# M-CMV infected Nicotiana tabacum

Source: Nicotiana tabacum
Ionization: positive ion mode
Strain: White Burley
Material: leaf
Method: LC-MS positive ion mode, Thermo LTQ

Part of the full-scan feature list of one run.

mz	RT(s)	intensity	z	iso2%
871.9	353	1.9e4	-	-
931.7	353	1.9e4	-	-
234.2	353	1.9e4	-	-
858.1	353	1.5e4	-	-
747.8	353	1.5e4	-	-
736.5	353	1.5e4	-	-
965.3	353	1.3e4	-	-
534.2	353	1.1e4	-	-
332.3	353	1.1e4	-	-
539.7	354	1.6e4	-	-
995.6	354	1.4e4	-	-
737.6	354	1.4e4	1	-
863.6	354	1.4e4	-	-
832.6	354	1.3e4	-	-
841.7	354	1.2e4	-	-
872.5	354	1.2e4	-	-
362.6	354	1.1e4	-	-
580.5	354	1.1e4	-	-
868.8	354	1.1e4	-	-
124.1	354	1.0e4	-	-
641.9	354	2.8e4	-	-
754.5	354	2.1e4	1	-
922.9	354	1.8e4	1	-
926.0	354	1.8e4	-	-
920.0	354	1.5e4	-	-
728.5	354	1.3e4	-	-
997.0	354	1.3e4	-	-
891.6	354	1.1e4	-	-
993.9	354	9.7e3	-	-
227.0	354	3.6e4	-	-
793.8	354	2.3e4	-	-
736.8	354	1.7e4	-	-
90.2	354	1.3e4	-	-
987.6	354	1.3e4	-	-
950.5	354	1.2e4	-	-
471.7	354	1.1e4	-	-
122.2	354	1.0e4	-	-
427.4	354	1.0e4	-	-
281.3	354	9.9e3	-	-
636.5	355	3.2e4	-	-
683.7	355	1.6e4	-	-
984.1	355	1.2e4	-	-
853.8	355	1.2e4	-	-
652.4	355	1.1e4	-	-
849.9	355	2.8e4	1	-
653.6	355	2.3e4	-	-
884.5	355	1.6e4	-	-
602.6	355	1.4e4	-	-
673.6	355	1.2e4	-	-
585.6	355	1.1e4	-	-
599.5	356	5.7e4	1	-
903.8	356	4.6e4	-	-
437.6	356	4.5e4	1	12
877.8	356	3.2e4	1	-
567.7	356	3.1e4	-	-
638.4	356	2.5e4	1	-
890.8	356	1.8e4	-	-
97.8	356	1.6e4	-	-
835.9	356	1.5e4	-	-
831.8	356	1.4e4	-	-
957.9	356	1.4e4	-	-
971.8	356	1.2e4	-	-
955.9	356	1.0e4	1	-
286.4	356	9.7e3	-	-
895.0	356	9.7e3	-	-
432.4	356	4.5e4	1	-
816.6	356	4.1e4	-	-
705.9	356	3.5e4	1	-
821.9	356	3.4e4	1	-
882.2	356	3.0e4	-	-
105.9	356	2.6e4	-	-
637.6	356	1.9e4	-	-
919.0	356	1.8e4	-	-
643.7	356	1.8e4	1	-
581.6	356	1.4e4	-	-
861.7	356	1.4e4	-	-
687.8	356	1.3e4	-	-
994.4	356	1.3e4	-	-
990.2	356	1.3e4	1	-
622.5	356	1.3e4	-	-
765.5	356	1.3e4	-	-
900.5	356	1.3e4	-	-
625.7	356	1.2e4	-	-
748.8	356	1.2e4	1	-
929.0	356	1.1e4	-	-
612.5	356	1.0e4	-	-
670.5	356	1.0e4	-	-
785.9	357	4.0e4	-	-
825.7	357	2.0e4	-	-
295.1	357	1.7e4	-	-
239.2	357	1.5e4	-	-
186.2	357	1.2e4	-	-
768.7	357	1.1e4	-	-
645.7	357	1.1e4	-	-
647.8	357	1.1e4	-	-
894.6	357	1.0e4	-	-
967.9	357	4.5e4	1	-
86.3	357	3.4e4	-	-
975.8	357	2.6e4	-	-
965.8	357	1.7e4	-	-
851.7	357	1.6e4	-	-
852.8	357	1.5e4	-	-
704.8	357	1.5e4	-	-
824.0	357	1.4e4	-	-
918.3	357	1.3e4	-	-
287.2	357	1.2e4	-	-
949.8	357	1.2e4	-	-
741.8	357	1.0e4	-	-
188.1	357	9.9e3	-	-
940.9	358	5.7e4	-	-
905.9	358	3.3e4	-	-
881.8	358	3.0e4	-	-
817.7	358	2.8e4	1	-
856.1	358	2.5e4	-	-
679.5	358	2.2e4	-	-
842.7	358	1.7e4	-	-
789.8	358	1.6e4	-	-
744.7	358	1.5e4	-	-
633.8	358	1.2e4	-	-
960.0	358	1.1e4	-	-
875.8	358	1.1e4	-	-
801.7	358	3.9e4	-	-
306.5	358	3.5e4	-	-
880.8	358	3.3e4	-	-
938.6	358	3.2e4	-	-
864.8	358	3.2e4	-	-
946.0	358	2.1e4	1	-
884.0	358	1.9e4	-	-
601.6	358	1.9e4	-	-
369.4	358	1.8e4	-	-
855.6	358	1.6e4	-	-
898.8	358	1.4e4	1	-
611.4	358	1.3e4	-	-
551.5	358	1.3e4	-	-
266.4	358	1.2e4	-	-
359.0	358	1.1e4	-	-
866.6	358	3.1e4	-	-
934.8	358	2.3e4	-	-
667.7	358	2.1e4	1	-
745.8	358	1.6e4	-	-
586.6	358	1.0e4	-	-
854.7	358	1.0e4	-	-
934.4	359	5.3e4	1	-
682.8	359	4.7e4	1	-
865.5	359	3.5e4	-	-
626.5	359	1.0e4	-	-
773.2	359	9.6e3	-	-
775.2	360	5.0e4	-	-
335.4	360	3.1e4	1	19
627.8	360	1.6e4	-	-
310.5	360	1.5e4	-	-
934.1	360	4.1e4	1	-
413.5	360	3.2e4	-	-
580.2	360	2.0e4	-	-
552.0	361	1.1e4	-	-
596.9	361	9.8e3	-	-
642.4	361	2.7e4	-	-
371.3	361	2.2e4	-	-
552.6	361	2.0e4	-	-
122.8	361	1.5e4	-	-
859.6	361	1.4e4	-	-
217.1	361	1.1e4	-	-
902.5	362	1.5e4	-	-
699.8	363	5.4e4	-	-
381.5	363	3.3e4	1	-
658.4	363	2.5e4	-	-
309.3	363	1.7e4	-	-
810.5	363	2.0e4	-	-
812.5	363	1.5e4	-	-
287.1	363	1.1e4	-	-
686.3	363	1.1e4	-	-
823.5	363	9.6e3	-	-
783.7	364	2.9e4	-	-
660.7	364	1.2e4	-	-
653.5	364	1.0e4	-	-
575.8	364	3.0e4	-	-
890.4	364	2.9e4	-	-
847.9	364	2.6e4	-	-
834.5	364	2.3e4	-	-
934.9	364	1.8e4	-	-
462.8	364	1.5e4	-	-
758.5	364	1.5e4	-	-
302.3	364	1.4e4	-	-
313.4	364	1.3e4	-	-
675.8	364	1.2e4	-	-
817.6	364	5.0e4	1	-
607.7	364	4.6e4	-	-
358.5	364	3.3e4	1	-
939.1	364	2.6e4	-	-
682.8	364	2.3e4	-	-
978.6	364	2.2e4	-	-
866.8	364	2.1e4	-	-
854.2	364	2.0e4	-	-
843.7	364	2.0e4	-	-
844.6	364	1.9e4	-	-
577.7	364	1.9e4	-	-
586.6	364	1.7e4	-	-
789.8	364	1.7e4	-	-
399.6	364	1.5e4	1	-
980.6	364	1.3e4	-	-
